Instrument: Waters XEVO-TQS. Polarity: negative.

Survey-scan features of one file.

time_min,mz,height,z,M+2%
0.14,194.581,4.7e6,-,-
0.14,325.527,2.5e6,-,-
0.27,255.157,8.1e6,-,-
0.27,190.803,7.9e6,-,-
0.27,190.867,7.3e6,-,-
0.27,190.739,6.6e6,-,-
0.27,191.123,6.3e6,-,-
0.27,191.251,5.4e6,-,-
0.27,255.285,3.8e6,-,-
0.31,310.736,7.8e6,-,-
0.31,134.770,7.2e6,-,-
0.31,310.864,7.0e6,-,-
0.31,181.710,6.8e6,-,-
0.31,190.931,6.8e6,-,-
0.31,310.992,6.7e6,-,-
0.31,310.928,6.5e6,-,-
0.31,244.848,6.4e6,-,-
0.31,218.722,6.2e6,-,-
0.31,191.059,5.8e6,-,-
0.31,190.995,5.8e6,-,-
0.31,311.120,5.5e6,-,-
0.31,181.518,5.5e6,-,-
0.31,310.800,5.4e6,-,-
0.31,325.143,5.3e6,-,-
0.31,339.037,5.3e6,-,-
0.31,135.282,5.2e6,-,-
0.31,272.766,5.2e6,-,-
0.31,273.022,5.0e6,-,-
0.31,181.774,5.0e6,-,-
0.31,181.582,4.9e6,-,-
0.31,325.079,4.9e6,-,-
0.31,219.170,4.8e6,-,-
0.31,145.208,4.6e6,-,-
0.31,335.003,4.6e6,-,-
0.31,181.838,4.6e6,-,-
0.31,325.271,4.5e6,-,-
0.34,130.031,8.4e6,-,-
0.34,311.056,5.8e6,-,-
0.34,310.608,5.3e6,-,-
0.34,326.551,3.0e6,-,-
0.37,311.184,5.1e6,-,-
0.37,311.312,3.4e6,-,-
0.41,60.674,7.2e6,-,-
0.41,311.440,5.0e6,-,-
0.41,154.110,4.7e6,-,-
0.41,325.783,3.4e6,-,-
0.41,325.975,3.2e6,-,-
0.41,325.911,3.1e6,-,-
0.41,325.655,3.0e6,-,-
0.41,325.719,2.8e6,-,-
0.41,326.231,2.7e6,-,-
0.41,311.632,2.4e6,-,-
0.41,182.414,1.7e6,-,-
0.44,61.058,6.4e6,-,-
0.44,311.248,4.5e6,-,-
0.44,60.610,4.4e6,-,-
0.44,153.725,4.2e6,-,-
0.44,154.238,4.2e6,-,-
0.44,60.482,4.1e6,-,-
0.44,182.286,3.1e6,-,-
0.44,135.410,2.6e6,-,-
0.44,326.167,2.3e6,-,-
0.44,326.103,1.9e6,-,-
0.44,312.081,1.9e6,-,-
0.44,283.075,1.6e6,-,-
0.44,282.883,1.3e6,-,-
0.48,61.315,6.8e6,-,-
0.48,61.251,5.9e6,-,-
0.48,61.186,5.5e6,-,-
0.48,61.122,5.5e6,-,-
0.48,153.982,5.3e6,-,-
0.48,153.789,4.5e6,-,-
0.48,154.366,4.3e6,-,-
0.48,61.443,4.0e6,-,-
0.48,154.046,3.9e6,-,-
0.48,95.193,3.8e6,-,-
0.48,153.597,3.2e6,-,-
0.48,182.350,3.0e6,-,-
0.48,153.533,2.8e6,-,-
0.48,154.430,2.4e6,-,-
0.48,311.568,2.3e6,-,-
0.48,311.761,2.1e6,-,-
0.48,326.936,1.8e6,-,-
0.48,268.156,1.5e6,-,-
0.48,255.477,1.4e6,-,-
0.48,229.800,1.2e6,-,-
0.48,134.258,9.4e5,-,-
0.51,60.866,7.1e6,-,-
0.51,61.955,7.0e6,-,-
0.51,61.699,6.2e6,-,-
0.51,62.147,4.8e6,-,-
0.51,60.546,4.7e6,-,-
0.51,338.973,2.3e6,-,-
0.51,267.771,1.7e6,-,-
0.51,283.651,1.6e6,-,-
0.54,60.738,6.0e6,-,-
0.54,62.211,5.3e6,-,-
0.54,61.571,5.0e6,-,-
0.54,62.275,4.1e6,-,-
0.54,61.379,3.6e6,-,-
0.54,325.591,3.2e6,-,-
0.54,190.739,1.7e6,-,-
0.54,283.331,1.7e6,-,-
0.58,255.093,1.9e6,-,-
0.58,282.819,1.6e6,-,-
0.61,283.587,1.1e6,-,-
0.68,254.901,2.0e6,-,-
0.68,454.797,1.6e6,-,-
0.68,454.989,1.2e6,-,-
0.68,283.139,1.1e6,-,-
0.71,454.669,2.1e6,-,-
0.71,218.978,1.5e6,-,-
0.75,232.938,9.2e5,-,-
0.78,218.850,2.4e6,-,-
0.78,338.845,1.7e6,-,-
0.78,190.995,1.1e6,-,-
0.82,95.385,3.5e6,-,-
0.82,230.248,3.3e6,-,-
0.82,230.056,2.7e6,-,-
0.82,229.864,2.5e6,-,-
0.82,229.672,2.1e6,-,-
0.82,229.544,2.1e6,-,-
0.82,255.605,1.3e6,-,-
0.82,230.504,1.2e6,-,-
0.82,219.042,8.4e5,-,-
0.85,60.994,8.4e6,-,-
0.85,95.001,4.3e6,-,-
0.85,61.507,4.2e6,-,-
0.85,60.546,3.9e6,-,-
0.85,195.221,3.6e6,-,-
0.85,195.093,3.0e6,-,-
0.85,339.165,2.4e6,-,-
0.85,194.581,2.3e6,-,-
0.85,191.187,2.3e6,-,-
0.85,195.349,1.5e6,-,-
0.85,117.223,1.4e6,-,-
0.85,163.843,1.3e6,-,-
0.85,335.067,1.3e6,-,-
0.85,218.914,1.2e6,-,-
0.85,282.755,9.2e5,-,-
0.85,195.734,6.5e5,-,-
0.88,61.699,9.5e6,-,-
0.88,61.635,8.6e6,-,-
0.88,61.891,8.3e6,-,-
0.88,61.763,8.2e6,-,-
0.88,61.955,8.2e6,-,-
0.88,95.129,3.8e6,-,-
0.88,62.339,2.9e6,-,-
0.88,339.421,2.4e6,-,-
0.88,339.101,1.9e6,-,-
0.88,338.781,1.9e6,-,-
0.88,191.059,1.7e6,-,-
0.88,78.478,1.7e6,-,-
0.88,136.243,1.4e6,-,-
0.88,96.986,1.1e6,-,-
0.88,151.292,1.0e6,-,-
0.92,61.827,8.7e6,-,-
0.92,62.019,7.3e6,-,-
0.92,61.571,7.2e6,-,-
0.92,61.251,6.7e6,-,-
0.92,60.738,6.6e6,-,-
0.92,62.211,6.0e6,-,-
0.92,60.930,6.0e6,-,-
0.92,60.866,5.4e6,-,-
0.92,62.275,4.9e6,-,-
0.92,60.610,4.4e6,-,-
0.92,61.315,4.3e6,-,-
0.92,324.823,4.2e6,-,-
0.92,60.418,4.1e6,-,-
0.92,164.100,4.0e6,-,-
0.92,325.399,3.8e6,-,-
0.92,164.035,3.2e6,-,-
0.92,164.292,2.5e6,-,-
0.92,155.070,2.1e6,-,-
0.92,163.971,2.1e6,-,-
0.92,78.926,1.6e6,-,-
0.92,164.356,1.6e6,-,-
0.92,163.715,1.6e6,-,-
0.92,339.229,1.5e6,-,-
0.92,296.970,1.4e6,-,-
0.92,116.647,1.3e6,-,-
0.92,255.285,1.2e6,-,-
0.92,190.803,1.2e6,-,-
0.92,334.619,1.1e6,-,-
0.92,123.563,9.6e5,-,-
0.92,282.947,9.3e5,-,-
0.92,135.410,7.7e5,-,-
0.95,62.083,9.0e6,-,-
0.95,60.802,6.6e6,-,-
0.95,60.674,5.7e6,-,-
0.95,62.147,5.6e6,-,-
0.95,94.809,4.4e6,-,-
0.95,61.443,4.2e6,-,-
0.95,188.882,3.2e6,-,-
0.95,61.379,3.0e6,-,-
0.95,194.645,2.9e6,-,-
0.95,146.617,2.8e6,-,-
0.95,147.001,2.7e6,-,-
0.95,194.709,2.6e6,-,-
0.95,189.266,2.5e6,-,-
